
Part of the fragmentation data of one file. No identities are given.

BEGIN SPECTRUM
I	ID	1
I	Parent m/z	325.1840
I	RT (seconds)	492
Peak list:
304.983; 8
325.184; 100
END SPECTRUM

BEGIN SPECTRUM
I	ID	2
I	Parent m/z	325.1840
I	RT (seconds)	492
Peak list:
304.983; 18
325.184; 100
END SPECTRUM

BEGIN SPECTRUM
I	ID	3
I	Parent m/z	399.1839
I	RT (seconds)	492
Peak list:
99.926; 5
115.921; 33
116.929; 2
367.192; 1
382.181; 1
399.185; 100
END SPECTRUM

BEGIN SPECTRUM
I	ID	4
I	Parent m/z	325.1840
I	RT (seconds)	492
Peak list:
183.012; 2
184.020; 1
216.010; 2
304.983; 2
325.184; 100
END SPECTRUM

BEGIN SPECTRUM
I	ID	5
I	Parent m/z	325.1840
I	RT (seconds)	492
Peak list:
304.983; 16
325.184; 100
END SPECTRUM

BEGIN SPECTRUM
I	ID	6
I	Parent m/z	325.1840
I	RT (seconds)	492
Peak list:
304.983; 9
325.185; 100
END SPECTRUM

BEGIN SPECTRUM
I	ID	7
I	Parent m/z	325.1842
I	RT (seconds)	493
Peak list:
325.184; 100
END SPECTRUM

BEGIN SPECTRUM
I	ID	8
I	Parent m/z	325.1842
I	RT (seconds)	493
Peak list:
183.011; 1
216.010; 1
304.983; 3
325.184; 100
END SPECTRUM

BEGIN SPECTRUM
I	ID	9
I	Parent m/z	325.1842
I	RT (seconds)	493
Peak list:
304.983; 7
325.185; 100
END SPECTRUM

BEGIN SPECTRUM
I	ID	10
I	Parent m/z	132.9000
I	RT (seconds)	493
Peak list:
115.921; 100
132.900; 51
END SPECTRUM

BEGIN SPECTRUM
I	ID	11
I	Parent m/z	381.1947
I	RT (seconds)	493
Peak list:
97.931; 15
99.926; 4
113.926; 10
114.934; 25
115.921; 3
116.928; 7
369.196; 1
381.196; 100
END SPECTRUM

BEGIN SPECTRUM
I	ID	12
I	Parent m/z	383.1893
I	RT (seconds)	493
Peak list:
99.926; 21
115.921; 13
116.929; 33
253.253; 1
339.200; 1
353.178; 1
371.190; 1
383.190; 100
END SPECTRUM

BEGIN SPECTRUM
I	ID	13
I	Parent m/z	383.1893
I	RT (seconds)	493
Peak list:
99.926; 16
115.921; 10
116.929; 27
383.190; 100
END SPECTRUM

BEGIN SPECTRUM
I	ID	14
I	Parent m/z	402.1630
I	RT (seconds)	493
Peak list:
99.926; 14
115.921; 4
116.929; 4
118.900; 12
129.976; 3
134.895; 2
135.903; 7
366.187; 7
402.163; 100
END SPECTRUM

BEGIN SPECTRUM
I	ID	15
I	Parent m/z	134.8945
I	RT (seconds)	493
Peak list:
99.926; 2
134.895; 100
END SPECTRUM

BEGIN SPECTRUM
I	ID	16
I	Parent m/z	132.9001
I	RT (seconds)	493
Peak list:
115.921; 100
132.900; 45
END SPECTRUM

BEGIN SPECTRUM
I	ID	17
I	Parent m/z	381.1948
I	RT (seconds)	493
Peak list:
97.931; 15
99.926; 2
113.926; 10
114.934; 25
115.921; 1
116.929; 3
369.196; 1
381.196; 100
END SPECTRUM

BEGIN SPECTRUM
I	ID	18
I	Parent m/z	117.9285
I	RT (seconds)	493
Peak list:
100.926; 17
101.924; 4
117.929; 100
END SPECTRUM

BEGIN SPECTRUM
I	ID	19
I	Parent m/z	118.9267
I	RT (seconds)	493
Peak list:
113.926; 5
114.934; 4
115.921; 100
116.921; 12
116.928; 73
118.927; 2
END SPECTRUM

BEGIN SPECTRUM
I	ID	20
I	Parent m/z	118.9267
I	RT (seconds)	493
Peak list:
101.924; 13
118.926; 100
END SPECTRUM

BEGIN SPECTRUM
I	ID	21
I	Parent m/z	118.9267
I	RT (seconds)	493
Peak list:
101.924; 13
118.925; 100
END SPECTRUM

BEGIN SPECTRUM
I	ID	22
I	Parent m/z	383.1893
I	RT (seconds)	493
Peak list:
99.926; 24
115.921; 15
116.929; 37
253.253; 1
339.200; 1
353.178; 1
371.190; 1
383.190; 100
END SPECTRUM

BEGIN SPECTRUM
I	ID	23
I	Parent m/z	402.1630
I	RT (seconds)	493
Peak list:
99.926; 15
115.920; 4
116.928; 4
118.899; 11
129.976; 3
134.894; 2
135.902; 7
366.186; 8
402.163; 100
END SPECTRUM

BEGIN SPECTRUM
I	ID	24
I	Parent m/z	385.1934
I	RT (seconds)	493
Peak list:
99.926; 6
100.926; 5
101.924; 6
115.920; 4
116.920; 2
116.929; 7
117.919; 3
117.929; 8
118.926; 9
385.192; 100
END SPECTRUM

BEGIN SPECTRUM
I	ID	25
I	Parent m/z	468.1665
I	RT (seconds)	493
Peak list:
99.926; 18
115.921; 12
116.929; 29
371.190; 2
383.190; 100
468.167; 46
END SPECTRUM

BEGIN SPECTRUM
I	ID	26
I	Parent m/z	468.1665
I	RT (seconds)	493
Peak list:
99.926; 16
115.921; 11
116.928; 28
383.189; 100
468.167; 49
END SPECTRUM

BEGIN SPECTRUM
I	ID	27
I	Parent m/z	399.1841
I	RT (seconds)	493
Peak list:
113.926; 5
114.934; 3
115.921; 91
116.921; 10
116.928; 67
117.919; 3
117.929; 8
132.900; 2
134.895; 39
135.895; 4
136.892; 12
381.195; 5
383.190; 100
384.192; 30
385.194; 4
399.184; 6
END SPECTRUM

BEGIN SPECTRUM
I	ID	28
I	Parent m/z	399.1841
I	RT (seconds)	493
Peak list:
99.926; 6
115.921; 34
116.929; 2
367.192; 1
382.182; 1
399.185; 100
END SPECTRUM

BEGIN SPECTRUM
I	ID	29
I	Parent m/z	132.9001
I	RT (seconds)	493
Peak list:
115.921; 100
132.900; 49
END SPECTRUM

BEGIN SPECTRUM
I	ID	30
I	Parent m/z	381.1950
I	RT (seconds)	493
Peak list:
97.931; 15
99.926; 2
113.926; 9
114.934; 25
115.921; 1
116.929; 3
351.186; 1
369.196; 1
381.196; 100
END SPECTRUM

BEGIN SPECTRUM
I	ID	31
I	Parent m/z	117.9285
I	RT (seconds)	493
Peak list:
113.926; 5
114.934; 4
115.921; 100
117.928; 8
END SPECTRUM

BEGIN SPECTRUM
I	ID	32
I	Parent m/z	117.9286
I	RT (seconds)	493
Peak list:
100.926; 18
101.924; 4
117.928; 100
END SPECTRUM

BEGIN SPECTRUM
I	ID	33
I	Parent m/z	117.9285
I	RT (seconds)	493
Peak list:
100.926; 18
101.924; 4
117.929; 100
END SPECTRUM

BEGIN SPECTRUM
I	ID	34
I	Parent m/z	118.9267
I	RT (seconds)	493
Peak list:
101.924; 13
118.926; 100
END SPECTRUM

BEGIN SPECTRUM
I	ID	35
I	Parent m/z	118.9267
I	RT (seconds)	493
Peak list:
101.924; 12
118.926; 100
END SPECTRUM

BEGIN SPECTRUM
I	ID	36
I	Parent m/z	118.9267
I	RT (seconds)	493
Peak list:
101.924; 13
118.926; 100
END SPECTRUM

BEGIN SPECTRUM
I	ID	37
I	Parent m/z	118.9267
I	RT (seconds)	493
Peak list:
101.924; 13
118.925; 100
END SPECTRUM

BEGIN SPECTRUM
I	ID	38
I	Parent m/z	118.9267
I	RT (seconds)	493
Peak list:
101.924; 12
118.926; 100
END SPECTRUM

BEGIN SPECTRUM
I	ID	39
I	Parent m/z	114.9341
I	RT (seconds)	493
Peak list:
97.931; 17
99.926; 6
114.934; 100
END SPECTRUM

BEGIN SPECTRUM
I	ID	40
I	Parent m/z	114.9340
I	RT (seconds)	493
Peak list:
97.931; 17
99.926; 7
114.934; 100
END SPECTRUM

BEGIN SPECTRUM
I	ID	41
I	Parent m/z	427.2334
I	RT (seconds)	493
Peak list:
99.926; 17
100.934; 11
112.986; 9
113.926; 4
114.934; 3
115.921; 90
116.921; 10
116.928; 66
117.919; 3
117.928; 8
132.923; 4
134.895; 34
135.895; 4
136.892; 11
144.923; 18
146.966; 11
325.184; 4
381.195; 5
383.189; 100
384.192; 30
385.193; 4
399.184; 5
END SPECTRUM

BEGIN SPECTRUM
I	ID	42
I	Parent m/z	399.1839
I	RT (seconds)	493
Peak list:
99.926; 6
115.921; 32
116.929; 2
367.192; 1
382.181; 1
399.185; 100
END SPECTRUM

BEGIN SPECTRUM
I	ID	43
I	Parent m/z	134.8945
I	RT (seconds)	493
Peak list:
99.926; 2
134.895; 100
END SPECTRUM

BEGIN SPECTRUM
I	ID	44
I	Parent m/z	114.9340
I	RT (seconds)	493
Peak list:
97.931; 18
99.926; 7
114.934; 100
END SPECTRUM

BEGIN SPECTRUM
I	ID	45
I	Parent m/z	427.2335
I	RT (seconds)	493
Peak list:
342.980; 14
427.234; 100
END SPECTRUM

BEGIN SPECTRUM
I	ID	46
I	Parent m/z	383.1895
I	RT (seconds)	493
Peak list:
99.926; 24
115.921; 15
116.929; 36
253.253; 1
339.200; 1
353.179; 1
371.190; 1
383.190; 100
END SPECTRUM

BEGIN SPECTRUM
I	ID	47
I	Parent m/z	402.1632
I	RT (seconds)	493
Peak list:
113.926; 5
114.934; 3
115.921; 91
116.921; 10
116.928; 67
117.919; 3
117.929; 8
132.900; 2
134.895; 39
135.895; 4
136.892; 12
381.195; 5
383.190; 100
384.192; 30
385.194; 4
END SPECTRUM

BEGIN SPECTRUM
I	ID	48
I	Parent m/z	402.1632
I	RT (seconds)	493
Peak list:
99.926; 16
115.921; 4
116.928; 4
118.900; 11
129.975; 3
134.894; 3
135.902; 7
366.187; 8
402.163; 100
END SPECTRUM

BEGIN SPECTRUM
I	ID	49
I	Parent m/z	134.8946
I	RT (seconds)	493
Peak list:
99.926; 2
134.895; 100
END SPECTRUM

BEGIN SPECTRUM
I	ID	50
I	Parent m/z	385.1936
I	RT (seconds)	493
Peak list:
99.926; 6
100.926; 5
101.924; 6
115.921; 4
116.929; 7
117.919; 4
117.929; 7
118.926; 8
385.193; 100
END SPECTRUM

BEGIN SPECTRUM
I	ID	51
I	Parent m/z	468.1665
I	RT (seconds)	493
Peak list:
99.926; 17
115.921; 12
116.929; 29
371.190; 2
383.190; 100
468.167; 44
END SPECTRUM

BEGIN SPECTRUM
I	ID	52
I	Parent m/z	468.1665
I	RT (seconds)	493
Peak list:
99.926; 16
115.921; 11
116.929; 28
383.190; 100
468.167; 47
END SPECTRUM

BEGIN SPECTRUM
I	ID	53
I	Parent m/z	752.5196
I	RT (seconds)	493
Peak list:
743.615; 15
744.618; 7
752.520; 100
END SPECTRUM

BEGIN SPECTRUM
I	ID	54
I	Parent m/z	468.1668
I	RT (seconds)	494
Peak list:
113.926; 5
114.934; 3
115.921; 91
116.921; 10
116.928; 67
117.919; 3
117.929; 8
132.900; 2
134.895; 39
135.895; 4
136.892; 12
381.195; 5
383.190; 100
384.192; 30
385.194; 4
399.184; 6
468.167; 7
END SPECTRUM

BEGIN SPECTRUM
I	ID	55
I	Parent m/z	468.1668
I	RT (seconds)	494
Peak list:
99.926; 17
115.921; 12
116.929; 30
383.190; 100
468.168; 47
END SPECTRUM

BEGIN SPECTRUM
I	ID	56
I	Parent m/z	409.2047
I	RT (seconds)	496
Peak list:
409.205; 100
END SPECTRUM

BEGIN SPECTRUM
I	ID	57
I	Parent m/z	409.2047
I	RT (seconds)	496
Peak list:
99.926; 16
115.921; 10
116.929; 23
304.983; 3
409.205; 100
END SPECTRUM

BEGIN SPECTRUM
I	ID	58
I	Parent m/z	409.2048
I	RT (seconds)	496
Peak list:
99.926; 15
115.921; 9
116.929; 22
304.983; 3
409.205; 100
END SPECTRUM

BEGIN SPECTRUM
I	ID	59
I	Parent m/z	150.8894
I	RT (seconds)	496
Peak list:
115.921; 3
118.900; 100
150.890; 38
END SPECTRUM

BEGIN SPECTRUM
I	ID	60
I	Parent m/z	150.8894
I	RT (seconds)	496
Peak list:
115.921; 3
118.900; 100
150.890; 38
END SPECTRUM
